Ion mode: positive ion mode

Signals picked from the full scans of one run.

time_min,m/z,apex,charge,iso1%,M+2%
11.48,128.950,2.6e1,-,-,-
11.48,289.133,1.5e1,-,-,-
11.48,1078.465,1.2e1,-,-,-
11.49,527.242,5.1e1,-,-,-
11.49,540.755,2.0e1,-,-,-
11.49,275.195,1.9e1,-,-,-
11.50,241.197,2.1e1,-,-,-
11.51,143.963,2.5e1,-,-,-
11.52,287.633,2.0e1,-,-,-
11.52,1073.464,1.6e1,-,-,-
11.53,558.165,3.0e1,-,-,-
11.53,1024.576,2.4e1,1,64,-
11.53,508.291,2.4e1,-,-,-
11.53,112.515,1.8e1,-,-,-
11.53,1065.421,1.7e1,-,-,-
11.53,490.260,1.7e1,-,-,-
11.53,247.053,1.2e1,-,-,-
11.53,454.247,1.1e1,-,-,-
11.53,259.205,4.6e1,-,-,-
11.53,983.531,3.3e1,-,-,-
11.53,1075.466,2.5e1,-,-,-
11.53,1012.539,1.5e1,-,-,-
11.53,547.259,1.3e1,-,-,-
11.54,982.531,6.2e1,1,55,55
11.54,559.186,2.7e1,-,-,-
11.54,956.549,1.3e1,-,-,-
11.54,562.168,1.3e1,-,-,-
11.54,467.123,1.3e1,-,-,-
11.55,527.233,5.1e1,-,-,-
11.55,506.259,2.3e1,-,-,-
11.55,293.216,1.5e1,-,-,-
11.55,211.034,1.1e1,-,-,-
11.56,1052.620,4.6e1,-,-,-
11.56,1011.503,3.0e1,-,-,-
11.56,955.561,1.9e1,-,-,-
11.56,423.265,1.2e1,-,-,-
11.57,511.245,2.3e1,-,-,-
11.57,1079.506,1.6e1,-,-,-
11.58,560.185,1.8e1,-,-,-
11.59,568.228,5.8e1,-,-,-
